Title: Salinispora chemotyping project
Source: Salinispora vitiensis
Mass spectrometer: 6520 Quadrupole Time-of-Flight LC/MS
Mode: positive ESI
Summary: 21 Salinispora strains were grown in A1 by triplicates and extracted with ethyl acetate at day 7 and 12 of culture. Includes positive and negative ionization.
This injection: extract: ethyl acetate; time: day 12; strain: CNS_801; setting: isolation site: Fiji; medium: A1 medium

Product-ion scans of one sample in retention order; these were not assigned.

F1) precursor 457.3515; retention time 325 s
216.7505 | 0.067
335.8105 | 0.041
367.0820 | 0.041
455.1113 | 0.035
457.3522 | 1.000

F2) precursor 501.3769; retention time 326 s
149.0611 | 0.042
163.0720 | 1.000
177.0859 | 0.194
499.3374 | 0.074
501.3788 | 0.682

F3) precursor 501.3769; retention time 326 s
239.1198 | 0.024
283.1553 | 0.295
283.2109 | 0.023
315.1806 | 0.047
393.2952 | 0.399
394.2890 | 0.030
394.3235 | 0.030
394.3386 | 0.023
439.3410 | 0.051
469.3515 | 0.485
469.7613 | 0.025
470.2137 | 0.024
470.3553 | 0.116
501.3764 | 1.000

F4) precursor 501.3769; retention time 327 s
162.9349 | 0.024
163.0729 | 0.575
164.0743 | 0.040
207.1013 | 0.065
210.1194 | 0.062
239.1203 | 0.037
251.1231 | 0.039
393.2965 | 0.453
394.3093 | 0.057
469.3441 | 0.080
469.7150 | 0.032
501.3758 | 1.000

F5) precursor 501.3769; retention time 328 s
207.0984 | 0.212
239.1198 | 0.240
283.1479 | 0.265
285.1470 | 0.064
315.1779 | 0.178
393.2971 | 0.419
394.2202 | 0.094
394.2982 | 0.099
466.3257 | 0.067
469.3495 | 1.000
469.5272 | 0.043
469.6734 | 0.053
470.3408 | 0.067
501.3773 | 0.719

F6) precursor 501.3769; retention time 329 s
162.8556 | 0.047
163.0730 | 1.000
164.0721 | 0.115
177.0905 | 0.206
178.0816 | 0.050
195.0615 | 0.135
207.0962 | 0.061
209.1139 | 0.068
239.1248 | 0.062
501.3776 | 0.581

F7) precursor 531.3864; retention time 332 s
174.0082 | 0.103
177.0842 | 0.120
239.1129 | 0.378
253.1435 | 0.878
265.9213 | 0.083
315.1754 | 0.500
345.1966 | 0.144
346.1940 | 0.382
346.2523 | 0.052
356.1904 | 0.061
362.1916 | 0.082
437.3212 | 0.361
437.9697 | 0.053
440.2605 | 0.052
440.9032 | 0.062
458.8368 | 0.063
469.3387 | 0.184
470.3319 | 0.366
470.7694 | 0.051
472.3060 | 0.082
490.1134 | 0.092
492.1261 | 0.052
499.3559 | 1.000
499.4405 | 0.147
499.6656 | 0.133
499.8911 | 0.154
514.3718 | 0.324
518.0481 | 0.082

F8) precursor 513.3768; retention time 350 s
177.0890 | 1.000
177.1306 | 0.083
178.0862 | 0.066
207.0985 | 0.307
208.0976 | 0.182
253.1398 | 0.271
254.1347 | 0.116
329.1929 | 0.136
483.5784 | 0.050

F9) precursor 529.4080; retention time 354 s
163.0700 | 0.287
239.0938 | 0.196
241.1457 | 0.042
283.1649 | 0.040
315.1767 | 0.063
365.2289 | 0.057
419.3113 | 0.042
421.3254 | 0.641
497.3770 | 1.000
498.3830 | 0.081
525.8867 | 0.085
529.4079 | 0.682

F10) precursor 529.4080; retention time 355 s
133.1541 | 0.043
163.0722 | 1.000
164.0749 | 0.320
164.0957 | 0.058
177.0880 | 0.313
209.1151 | 0.126

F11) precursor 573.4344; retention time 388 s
177.0861 | 0.214
177.1435 | 0.063
207.0983 | 1.000
208.0989 | 0.081
283.1484 | 0.918
329.1927 | 0.100
359.2095 | 0.404
359.2502 | 0.064
466.3541 | 0.171

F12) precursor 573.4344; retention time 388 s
177.0889 | 1.000
177.2010 | 0.084
177.2176 | 0.067
206.0563 | 0.115
207.0970 | 0.215
223.1237 | 0.064
253.1340 | 0.274
455.3438 | 0.167
